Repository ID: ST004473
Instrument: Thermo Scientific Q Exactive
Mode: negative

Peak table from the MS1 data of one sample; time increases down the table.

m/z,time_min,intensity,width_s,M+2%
259.112,1.87,2.1e5,9,-
100.946,1.88,6.9e5,9,-
273.128,1.88,5.2e5,11,-
298.943,1.88,4.6e5,13,-
321.044,1.88,3.3e5,10,-
649.126,1.88,2.4e5,13,-
498.931,1.88,1.9e5,11,-
489.278,1.91,6.7e5,14,-
293.180,1.91,1.3e6,11,-
421.227,1.91,6.2e5,12,-
305.049,1.91,3.9e5,11,-
337.206,1.91,3.7e5,10,-
307.195,1.91,3.7e5,10,-
323.190,1.92,2.8e5,9,-
239.998,1.92,2.6e5,13,-
243.032,1.93,4.1e5,14,-
217.977,1.93,3.0e5,11,-
465.305,1.93,2.2e5,10,-
332.175,1.93,2.0e5,10,-
309.175,1.94,1.1e6,11,-
279.164,1.94,7.3e5,11,5
321.211,1.94,3.6e5,11,-
294.183,1.94,2.1e5,9,-
242.911,1.96,9.1e5,16,-
267.144,1.97,6.2e5,10,-
172.991,1.97,1.6e6,13,5
240.914,1.97,1.4e6,16,-
353.201,1.97,5.8e5,10,-
483.170,1.97,3.9e5,10,-
397.227,1.97,2.8e5,11,-
535.284,1.97,2.8e5,10,-
249.150,1.98,7.5e5,10,-
504.946,1.99,3.1e5,8,-
263.166,1.99,2.6e5,10,-
283.111,1.99,2.1e5,9,-
316.117,2.00,2.8e5,9,-
250.145,2.00,4.6e5,11,-
253.469,2.01,5.5e5,9,-
369.136,2.01,2.8e5,12,-
182.010,2.01,2.1e5,13,-
506.942,2.02,2.0e5,8,-
316.135,2.02,1.9e5,6,-
385.132,2.03,5.6e5,13,-
114.936,2.03,3.9e5,2,-
235.098,2.03,2.9e5,11,-
253.966,2.03,6.5e5,9,-
230.013,2.03,2.3e5,11,-
321.175,2.04,1.4e6,9,-
865.503,2.04,1.3e6,9,20
841.503,2.04,2.6e5,9,23
261.150,2.04,2.1e5,11,-
275.169,2.04,3.5e5,8,-
314.976,2.04,2.9e5,13,-
308.120,2.04,2.4e5,9,-
277.185,2.04,2.3e5,9,-
228.913,2.06,2.9e5,11,-
223.134,2.06,6.6e5,9,-
221.046,2.06,4.0e5,11,-
268.998,2.06,3.3e5,17,-
299.078,2.07,1.3e6,21,-
221.119,2.07,1.8e5,10,-
299.095,2.08,5.3e5,11,-
235.062,2.08,1.9e5,15,-
292.623,2.09,1.4e6,6,-
397.333,2.09,9.9e5,13,-
432.222,2.09,9.4e5,7,-
293.631,2.09,8.8e5,5,-
291.615,2.09,5.8e5,6,-
193.087,2.09,5.3e5,12,-
195.030,2.09,4.4e5,11,-
551.269,2.09,2.8e5,9,-
239.014,2.09,2.1e5,11,-
286.623,2.09,1.5e6,5,-
285.615,2.09,7.5e5,5,-
284.086,2.11,1.8e5,10,-
408.222,2.12,1.9e5,7,-
193.051,2.13,1.2e6,8,-
411.349,2.13,4.5e5,9,-
169.014,2.13,4.4e5,8,-
553.285,2.13,2.8e5,7,-
280.613,2.13,2.2e5,5,-
278.607,2.13,8.5e5,6,-
280.623,2.13,6.2e5,5,-
313.275,2.13,2.4e5,10,-
166.059,2.13,2.0e5,7,-
207.066,2.14,3.4e5,9,-
179.035,2.15,1.1e6,8,-
497.168,2.15,8.6e5,5,10
249.078,2.15,5.6e5,5,-
121.066,2.15,2.4e5,8,-
239.129,2.15,8.8e5,10,-
241.574,2.15,3.1e5,5,-
207.012,2.16,2.0e5,8,-
234.065,2.17,2.5e5,4,-
430.333,2.20,1.3e6,5,-
369.301,2.20,1.3e6,8,-
257.213,2.20,5.1e5,8,-
285.062,2.20,4.7e5,11,-
285.244,2.20,2.5e5,5,-
195.139,2.20,2.1e5,7,-
247.083,2.20,1.9e5,11,-
271.228,2.20,8.3e5,6,-
793.503,2.20,6.1e5,5,-
817.503,2.20,5.2e5,7,-
465.431,2.20,5.1e5,6,-
473.165,2.20,3.6e5,6,-
93.035,2.20,3.0e5,8,-
300.620,2.20,3.0e5,9,-
172.025,2.20,2.9e5,9,-
163.487,2.20,2.4e5,3,-
309.135,2.20,2.3e5,7,-
414.305,2.20,2.2e5,4,-
381.374,2.20,1.9e5,4,-
437.400,2.21,3.9e5,4,-
137.024,2.21,1.1e6,5,-
416.318,2.22,6.0e5,5,-
795.518,2.22,5.7e5,6,-
342.237,2.22,3.3e5,5,-
767.488,2.22,3.1e5,5,-
402.301,2.22,6.3e5,4,-
181.087,2.22,4.6e5,6,-
465.395,2.22,3.6e5,6,-
493.426,2.22,3.4e5,5,-
426.302,2.22,2.6e5,3,-
511.437,2.22,2.4e5,4,-
415.271,2.22,2.3e5,3,-
425.365,2.22,2.0e5,2,-
379.358,2.22,2.0e5,3,-
301.628,2.22,2.0e5,4,-
399.166,2.22,1.9e5,3,-
283.244,2.23,9.4e5,2,-
361.312,2.23,3.9e5,4,-
551.468,2.23,2.8e5,5,-
326.315,2.23,1.9e5,3,-
357.280,2.23,1.4e6,5,-
295.610,2.23,1.1e6,6,-
277.145,2.23,1.1e6,5,-
382.332,2.23,9.3e5,5,-
451.380,2.23,6.8e5,6,-
351.327,2.23,5.3e5,5,-
455.339,2.23,4.3e5,6,-
311.223,2.23,3.3e5,4,-
440.318,2.23,3.2e5,5,-
409.236,2.23,2.7e5,3,-
413.146,2.23,2.4e5,4,-
415.198,2.23,2.4e5,7,-
241.145,2.23,2.3e5,2,-
819.516,2.23,1.9e5,5,-
452.347,2.23,1.9e5,2,-
215.165,2.24,1.4e6,5,-
399.276,2.24,1.3e6,6,-
359.296,2.24,1.0e6,5,-
327.463,2.24,7.3e5,3,-
423.221,2.24,6.6e5,5,-
327.006,2.24,6.1e5,5,-
493.390,2.24,5.6e5,6,-
325.217,2.24,5.0e5,5,-
479.411,2.24,4.8e5,5,-
743.488,2.24,4.8e5,5,-
409.369,2.24,2.9e5,4,-
439.270,2.24,2.4e5,5,-
443.302,2.24,2.1e5,4,-
185.082,2.24,2.0e5,2,-
368.317,2.24,1.2e6,5,-
395.353,2.24,1.2e6,5,-
509.421,2.24,7.0e5,6,-
243.197,2.24,6.9e5,4,-
392.317,2.24,6.1e5,4,-
299.223,2.24,5.1e5,6,-
241.108,2.24,3.4e5,7,-
659.505,2.24,3.2e5,2,-
457.281,2.24,2.7e5,2,-
353.161,2.24,2.7e5,3,-
415.234,2.24,2.6e5,5,-
387.276,2.24,2.5e5,5,-
197.082,2.24,2.4e5,4,-
441.250,2.24,2.3e5,6,-
449.364,2.24,2.3e5,3,-
253.072,2.24,2.2e5,4,-
243.124,2.24,2.1e5,4,-
229.181,2.25,1.1e6,9,-
394.333,2.25,5.5e5,5,-
146.908,2.25,4.3e5,22,-
495.406,2.25,3.9e5,4,-
379.322,2.25,3.0e5,3,-
507.369,2.25,2.9e5,4,-
383.208,2.25,2.1e5,5,-
333.280,2.25,1.4e6,5,-
303.441,2.25,6.6e5,3,-
745.502,2.25,6.2e5,6,-
306.243,2.25,5.7e5,5,-
347.134,2.25,4.5e5,5,-
367.249,2.25,3.4e5,5,-
634.492,2.25,3.4e5,3,-
360.300,2.25,3.4e5,4,-
658.492,2.25,3.2e5,2,-
497.421,2.25,3.0e5,5,-
401.291,2.25,2.9e5,3,-
431.193,2.25,2.6e5,3,-
437.291,2.25,2.4e5,3,-
